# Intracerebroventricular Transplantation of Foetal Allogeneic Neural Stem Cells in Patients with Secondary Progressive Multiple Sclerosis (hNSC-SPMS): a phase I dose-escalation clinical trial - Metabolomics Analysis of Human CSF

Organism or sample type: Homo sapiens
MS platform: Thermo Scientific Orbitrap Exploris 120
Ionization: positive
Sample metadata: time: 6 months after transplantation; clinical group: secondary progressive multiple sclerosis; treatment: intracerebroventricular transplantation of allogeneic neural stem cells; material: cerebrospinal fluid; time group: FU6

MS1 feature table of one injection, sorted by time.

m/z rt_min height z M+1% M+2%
124.0870 2.93 7.0e5 - - -
113.0711 2.93 6.4e5 - - -
83.0605 2.93 3.8e5 - - -
447.0998 2.93 1.1e5 - - -
651.1252 2.93 7.5e4 1 39 41
108.0684 2.93 4.0e4 - - -
138.0662 2.93 3.9e4 - - -
785.1467 2.93 6.7e5 1 64 52
727.1224 2.93 2.8e5 1 51 30
540.1470 2.93 7.6e4 - - -
304.8944 2.93 4.4e4 - - -
669.1562 2.93 3.5e5 - - -
635.1299 2.93 2.7e5 1 61 39
670.1564 2.93 2.6e5 1 51 28
731.1315 2.93 1.7e5 1 67 -
248.0589 2.93 9.9e4 - - -
780.1915 2.93 7.0e4 - - -
112.0181 2.93 6.0e4 - - -
730.2096 2.93 5.2e4 - - -
373.0808 2.93 5.1e4 - - -
631.1748 2.93 4.2e4 - - -
707.1696 2.94 6.2e5 - - -
582.2077 2.94 4.3e5 1 50 26
732.2247 2.94 3.6e5 1 45 42
121.9663 2.94 3.2e5 - - -
702.2141 2.94 2.6e5 1 67 -
355.2819 2.94 2.5e5 1 22 -
480.1573 2.94 2.2e5 - - -
135.0029 2.94 1.7e5 - - -
89.5068 2.94 1.5e5 - - -
877.1892 2.94 1.3e5 1 65 70
878.2839 2.94 1.3e5 - - -
627.1195 2.94 1.1e5 1 38 -
363.9298 2.94 9.7e4 - - -
88.1122 2.94 9.0e4 - - -
716.2293 2.94 8.0e4 - - -
298.0819 2.94 7.1e4 - - -
630.1931 2.94 5.2e4 1 40 -
308.0257 2.94 5.1e4 - - -
877.2672 2.94 5.1e4 - - -
427.2205 2.94 5.1e4 - - -
630.1749 2.94 4.8e4 - - -
508.1887 2.94 4.3e4 - - -
905.0799 2.94 4.3e4 - - -
294.9390 2.94 7.0e5 1 6 -
247.1666 2.94 3.3e5 1 15 -
102.1279 2.94 2.9e5 - - -
917.1529 2.94 2.7e5 1 74 69
118.0864 2.94 2.2e5 - - -
781.1884 2.94 2.1e5 1 70 45
123.9645 2.94 2.1e5 - - -
871.1809 2.94 2.0e5 - - -
912.1973 2.94 1.9e5 1 92 71
103.9555 2.94 1.6e5 - - -
130.1591 2.94 1.5e5 - - -
776.2326 2.94 1.3e5 1 48 39
879.2842 2.94 1.2e5 1 87 44
182.9851 2.94 1.1e5 - - -
598.1483 2.94 9.1e4 1 52 29
213.1418 2.94 7.6e4 - - -
581.1136 2.94 7.3e4 - - -
100.1123 2.94 6.2e4 - - -
603.1030 2.94 5.8e4 1 41 -
876.2674 2.94 5.3e4 - - -
109.0225 2.94 5.0e4 - - -
116.1435 2.94 4.8e4 - - -
80.0496 2.95 6.8e5 - - -
411.0938 2.95 2.5e5 1 23 -
105.9537 2.95 8.3e4 - - -
843.1560 2.95 5.2e4 - - -
110.5219 2.95 4.0e4 - - -
229.1410 2.95 6.0e4 - - -
587.1269 2.95 4.8e4 - - -
575.1057 2.96 2.2e5 - - -
872.1814 2.96 1.4e5 1 82 52
840.1580 2.96 1.2e5 - - -
511.1282 2.96 5.8e4 - - -
633.4556 2.96 4.4e4 - - -
359.3156 2.96 4.2e4 - - -
708.1701 2.96 3.8e5 1 61 -
482.1538 2.96 6.8e4 - - -
619.0986 2.97 5.6e5 1 46 30
83.0605 2.97 3.8e5 - - -
87.0918 2.97 2.6e5 - - -
101.0712 2.97 1.4e5 - - -
153.1135 2.97 8.2e4 - - -
171.1492 2.97 6.7e4 - - -
614.1430 2.97 2.2e5 1 50 36
597.1169 2.97 7.4e4 1 40 -
880.8272 2.97 4.1e4 - - -
376.3187 2.97 4.0e4 - - -
799.1622 2.97 3.5e5 1 71 55
218.9197 2.97 1.4e5 - - -
589.4289 2.97 1.2e5 1 36 -
687.1668 2.97 1.2e5 1 55 44
584.4739 2.97 8.6e4 - - -
577.1028 2.97 7.9e4 1 37 -
636.1486 2.97 4.4e4 - - -
242.9255 2.97 4.1e4 - - -
487.1091 2.98 5.1e5 - - -
403.2327 2.98 4.4e5 1 25 -
794.2068 2.98 1.6e5 - - -
111.0204 2.98 1.4e5 - - -
576.1061 2.98 8.8e4 - - -
154.9902 2.98 7.6e4 - - -
165.1135 2.98 5.8e4 - - -
145.9792 2.98 5.5e4 - - -
790.2484 2.98 5.1e4 - - -
100.0759 2.98 4.6e4 - - -
429.0887 2.98 3.1e5 1 27 16
795.2055 2.98 2.0e5 1 63 39
69.0446 2.98 1.2e5 - - -
329.1596 2.98 6.5e4 - - -
667.1767 2.98 5.9e4 - - -
357.0492 2.98 5.3e4 - - -
791.2494 2.98 5.1e4 - - -
364.9307 2.98 4.0e4 - - -
545.4027 2.99 2.0e5 1 33 -
447.0995 2.99 1.9e5 1 28 19
731.1306 2.99 1.3e5 1 59 41
540.4476 2.99 1.3e5 1 41 -
75.0998 2.99 4.7e4 - - -
725.1228 2.99 2.5e5 1 64 57
481.1570 2.99 7.1e4 - - -
141.1023 2.99 7.0e4 - - -
799.1184 2.99 5.2e4 - - -
83.0605 3.00 3.3e5 - - -
338.3419 3.00 1.7e5 - - -
103.9555 3.00 1.6e5 - - -
101.0711 3.00 1.0e5 - - -
676.8648 3.00 7.7e4 - - -
101.1075 3.00 5.1e4 - - -
501.3765 3.00 4.4e5 1 30 4
496.4211 3.00 1.4e5 1 31 -
635.1485 3.00 1.2e5 - - -
256.2635 3.00 8.9e4 - - -
540.8897 3.01 3.1e5 - - -
472.9021 3.01 2.4e5 - - -
619.0986 3.01 3.7e5 1 49 31
261.1309 3.01 6.5e4 - - -
179.0927 3.01 4.9e4 - - -
339.3452 3.01 3.9e4 - - -
145.9855 3.02 3.0e5 - - -
797.1829 3.02 2.5e5 1 65 42
452.3948 3.02 1.3e5 1 23 -
685.1874 3.02 1.2e5 1 54 37
158.0964 3.02 8.6e4 - - -
744.8524 3.02 8.4e4 - - -
775.1568 3.02 1.9e5 1 65 43
391.3419 3.02 4.1e4 - - -
113.0711 3.02 7.6e5 - - -
124.0871 3.02 7.4e5 - - -
83.0605 3.02 5.8e5 - - -
87.0918 3.02 2.7e5 - - -
408.3684 3.02 1.9e5 1 24 -
101.0711 3.02 1.2e5 - - -
792.2276 3.02 6.3e4 1 72 -
95.0606 3.02 6.1e4 - - -
108.0684 3.02 6.0e4 - - -
151.0976 3.02 5.3e4 - - -
455.3345 3.03 1.4e5 1 29 -
696.0976 3.03 5.3e4 - - -
369.2976 3.03 6.2e5 1 22 -
364.3422 3.03 7.3e4 1 27 -
114.0735 3.04 5.9e5 1 6 4
613.1479 3.04 1.3e5 - - -
475.0037 3.04 9.1e4 1 34 -
375.0635 3.04 6.0e4 - - -
693.0886 3.04 5.4e4 1 48 -
523.0976 3.05 6.6e5 1 32 24
725.0994 3.05 5.5e5 1 49 34
845.1132 3.05 2.0e5 1 76 69
579.1059 3.05 1.9e5 1 41 25
639.1017 3.05 1.7e5 1 59 34
840.1578 3.05 1.4e5 1 69 58
861.0742 3.05 1.4e5 1 51 39
563.0745 3.05 1.0e5 1 45 25
769.1152 3.05 9.4e4 1 59 42
618.1535 3.05 9.3e4 1 48 42
567.0613 3.05 8.2e4 1 36 -
546.1138 3.05 7.9e4 1 49 -
507.0662 3.05 7.5e4 1 41 -
929.0617 3.05 6.4e4 1 62 38
793.0866 3.05 6.1e4 1 57 49
325.2714 3.05 6.0e4 1 22 -
651.1045 3.05 4.3e4 1 54 -
711.1280 3.05 3.4e5 1 57 39
764.1600 3.05 1.5e5 1 59 41
573.1474 3.05 1.1e5 1 40 21
706.1724 3.05 1.0e5 - - -
729.1229 3.05 4.6e4 1 62 47
568.1918 3.05 3.9e4 1 51 -
83.0605 3.06 1.5e5 - - -
671.2212 3.06 5.4e4 - - -
170.0964 3.06 8.0e4 - - -
672.2216 3.06 7.8e4 1 44 -
665.1197 3.06 6.9e4 - - -
723.3609 3.06 5.7e4 1 58 -
671.1277 3.06 5.0e4 - - -
905.0801 3.07 5.1e4 1 58 54
